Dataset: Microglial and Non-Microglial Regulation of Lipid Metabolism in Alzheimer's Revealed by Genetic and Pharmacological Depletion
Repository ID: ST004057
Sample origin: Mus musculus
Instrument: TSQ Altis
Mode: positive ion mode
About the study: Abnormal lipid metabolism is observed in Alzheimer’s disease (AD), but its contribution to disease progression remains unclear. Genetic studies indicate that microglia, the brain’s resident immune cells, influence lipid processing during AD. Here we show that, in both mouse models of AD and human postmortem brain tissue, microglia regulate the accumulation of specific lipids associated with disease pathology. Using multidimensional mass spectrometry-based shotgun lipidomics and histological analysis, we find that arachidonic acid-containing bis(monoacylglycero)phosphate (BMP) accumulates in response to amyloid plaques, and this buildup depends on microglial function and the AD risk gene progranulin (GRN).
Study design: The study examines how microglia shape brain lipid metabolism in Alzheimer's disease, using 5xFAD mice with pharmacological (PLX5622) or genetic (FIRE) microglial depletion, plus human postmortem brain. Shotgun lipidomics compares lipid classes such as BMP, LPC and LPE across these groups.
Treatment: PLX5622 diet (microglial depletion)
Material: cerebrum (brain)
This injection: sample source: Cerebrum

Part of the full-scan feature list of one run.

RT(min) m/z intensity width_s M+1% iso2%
0.57 633.2 1.8e5 4 - -
0.59 897.7 3.9e5 48 - -
0.59 667.6 2.9e5 8 - -
0.59 970.7 2.7e5 22 - -
0.59 934.7 2.6e5 86 - -
0.59 923.6 2.4e5 18 - -
0.59 985.5 2.4e5 14 89 -
0.59 605.0 2.3e5 17 - -
0.59 685.5 2.0e5 41 - -
0.59 638.6 1.3e5 14 - -
0.60 935.0 3.0e5 20 - -
0.60 857.3 2.9e5 10 - -
0.60 998.0 2.5e5 23 - -
0.60 921.5 2.4e5 33 94 -
0.60 641.7 2.4e5 43 - -
0.60 954.3 2.4e5 20 - -
0.60 952.4 2.4e5 23 - -
0.60 939.6 2.3e5 26 - -
0.60 636.5 1.4e5 30 - -
0.60 637.8 1.4e5 5 - -
0.61 715.0 2.0e5 7 - -
0.61 657.0 1.9e5 14 - -
0.61 644.6 1.8e5 23 - -
0.63 890.3 2.5e5 6 - -
0.63 714.1 2.1e5 12 - -
0.63 611.2 2.0e5 18 - -
0.63 979.9 2.0e5 6 - -
0.63 924.3 1.9e5 11 - -
0.64 942.3 2.6e5 11 89 -
0.64 716.1 2.6e5 5 - -
0.64 888.8 2.6e5 28 - -
0.64 633.6 2.4e5 9 - -
0.64 937.5 2.3e5 30 - -
0.64 973.0 2.2e5 4 - -
0.64 643.8 1.6e5 22 - -
0.64 606.0 1.5e5 17 - -
0.64 643.1 1.4e5 16 - -
0.65 852.6 4.0e5 64 - -
0.65 732.8 3.7e5 7 - -
0.65 898.7 3.4e5 14 - -
0.65 859.3 2.9e5 13 - -
0.65 986.7 2.9e5 6 - -
0.65 826.2 2.8e5 11 - -
0.65 971.2 2.7e5 12 - -
0.65 908.0 2.7e5 25 - -
0.65 989.1 2.5e5 12 - -
0.65 944.2 2.4e5 34 - -
0.65 952.9 2.3e5 20 - -
0.65 925.1 2.3e5 54 - -
0.65 651.9 2.2e5 7 - -
0.65 959.7 2.2e5 37 - -
0.65 671.4 1.9e5 34 - -
0.65 657.9 1.8e5 12 - -
0.65 615.9 1.6e5 31 - -
0.65 608.9 1.1e5 6 - -
0.67 667.3 3.1e5 37 - -
0.67 886.1 2.8e5 6 - -
0.67 601.7 2.7e5 14 - -
0.67 926.4 2.4e5 22 - -
0.67 995.9 2.4e5 14 - -
0.67 960.7 2.4e5 11 - -
0.67 954.8 2.4e5 6 - -
0.67 984.3 2.2e5 14 - -
0.68 859.7 3.1e5 42 - -
0.68 990.6 2.8e5 14 85 -
0.68 928.7 2.5e5 32 - -
0.68 937.1 2.4e5 10 - -
0.68 620.5 1.4e5 6 - -
0.69 902.5 3.3e5 60 - -
0.69 874.6 3.2e5 65 - -
0.69 690.3 3.0e5 11 - -
0.69 882.4 2.7e5 27 - -
0.69 906.3 2.4e5 23 - -
0.69 956.8 2.4e5 11 - -
0.69 909.0 2.3e5 28 - -
0.69 941.4 2.3e5 6 - -
0.69 922.4 2.2e5 18 - -
0.71 881.6 2.3e5 22 - -
0.71 893.8 2.2e5 18 - -
0.71 976.7 1.9e5 5 - -
0.71 920.1 1.9e5 9 - -
0.71 640.5 1.5e5 40 - -
0.71 610.6 7.8e4 3 - -
0.72 946.0 2.6e5 47 - -
0.72 900.1 2.6e5 6 - -
0.72 889.8 2.4e5 17 - -
0.72 952.0 2.2e5 18 - -
0.72 909.9 2.2e5 15 - -
0.72 864.9 1.9e5 10 - -
0.72 633.2 1.9e5 5 - -
0.73 983.6 3.0e5 21 - -
0.73 982.7 2.8e5 38 - -
0.73 930.3 2.4e5 43 - -
0.73 706.0 1.4e5 6 - -
0.73 619.7 1.4e5 9 - -
0.73 637.8 1.2e5 5 - -
0.75 864.6 3.9e5 45 - -
0.75 689.2 3.7e5 10 - -
0.75 895.8 3.5e5 10 - -
0.75 989.6 2.6e5 44 - -
0.75 967.5 2.5e5 11 94 -
0.75 660.9 2.4e5 4 - -
0.75 969.2 2.4e5 30 - -
0.75 853.4 2.3e5 6 - -
0.75 911.0 2.3e5 16 - -
0.75 991.2 2.3e5 4 - -
0.75 879.1 2.2e5 3 - -
0.75 979.8 2.1e5 4 - -
0.75 907.2 1.9e5 13 - -
0.75 636.8 1.5e5 26 - -
0.76 690.6 3.4e5 14 - -
0.76 914.2 3.3e5 16 - -
0.76 912.6 3.2e5 35 - -
0.76 978.4 2.6e5 16 - -
0.76 957.4 2.5e5 22 - -
0.76 962.0 2.2e5 6 - -
0.76 948.2 2.1e5 15 - -
0.76 625.6 1.4e5 6 - -
0.76 684.2 1.2e5 4 - -
0.78 889.0 3.2e5 11 - -
0.78 729.1 2.7e5 7 - -
0.78 962.9 2.4e5 26 - -
0.78 977.1 2.4e5 3 - -
0.78 970.8 2.4e5 12 - -
0.78 606.9 1.8e5 17 - -
0.78 610.2 1.3e5 14 - -
0.78 607.7 1.2e5 26 - -
0.79 904.6 3.4e5 26 - -
0.79 687.9 2.9e5 12 - -
0.79 994.4 2.7e5 10 - -
0.79 928.3 2.5e5 14 - -
0.79 891.5 2.4e5 13 - -
0.79 920.9 2.3e5 42 - -
0.79 980.5 2.2e5 25 - -
0.80 880.7 3.0e5 30 - -
0.80 935.5 2.6e5 29 - -
0.80 973.5 2.6e5 26 - -
0.80 862.1 2.6e5 12 - -
0.80 706.6 2.5e5 52 - -
0.80 894.2 2.4e5 5 - -
0.80 677.5 2.3e5 22 - -
0.80 691.8 1.7e5 9 - -
0.80 667.9 1.7e5 6 - -
0.80 626.7 1.4e5 14 - -
0.82 746.3 7.6e5 18 - -
0.82 861.0 2.4e5 9 - -
0.82 955.0 2.0e5 13 - -
0.82 641.1 1.8e5 8 - -
0.82 665.9 1.7e5 6 - -
0.82 635.5 1.6e5 8 - -
0.83 896.3 3.7e5 15 - -
0.83 903.0 3.6e5 10 79 -
0.83 661.0 1.6e5 8 - -
0.84 905.7 2.8e5 28 - -
0.84 976.5 2.4e5 33 - -
0.84 638.9 2.1e5 14 - -
0.84 665.1 1.5e5 10 - -
0.84 650.0 1.3e5 8 - -
0.86 899.7 4.6e5 16 - -
0.86 718.3 3.5e5 14 - -
0.86 866.8 3.0e5 6 - -
0.86 954.3 2.5e5 13 - -
0.86 869.4 2.5e5 8 - -
0.86 997.7 2.5e5 14 - -
0.86 986.0 2.4e5 11 - -
0.87 728.6 2.8e5 10 - -
0.87 941.0 2.6e5 10 - -
0.87 998.2 2.6e5 18 - -
0.87 942.7 2.6e5 18 - -
0.87 891.7 2.5e5 13 - -
0.87 908.5 2.5e5 28 - -
0.87 993.6 2.5e5 61 - -
0.87 978.9 2.4e5 22 - -
0.87 958.3 1.8e5 16 - -
0.87 620.7 1.2e5 6 - -
0.88 901.2 3.3e5 13 85 -
0.88 721.0 3.2e5 13 - -
0.88 974.5 2.4e5 31 - -
0.88 622.9 2.4e5 15 - -
0.88 624.2 2.2e5 22 - -
0.88 604.8 1.8e5 18 - -
0.88 646.9 1.7e5 8 - -
0.88 685.9 1.2e5 6 - -
0.90 868.6 3.2e5 47 - -
0.90 931.4 3.1e5 9 - -
0.90 687.4 3.0e5 39 - -
0.90 667.4 2.8e5 10 - -
0.90 983.6 2.4e5 22 - -
0.90 951.0 1.8e5 16 - -
0.91 986.7 2.8e5 36 - -
0.91 916.8 2.5e5 15 76 -
0.91 994.9 2.4e5 30 - -
0.91 929.1 1.9e5 16 - -
0.91 866.0 1.7e5 10 - -
0.92 913.4 3.2e5 8 - -
0.92 962.2 2.5e5 30 - -
0.92 909.5 2.4e5 14 - -
0.92 933.2 2.0e5 38 - -
0.92 644.3 1.6e5 22 - -
0.92 658.4 1.5e5 3 - -
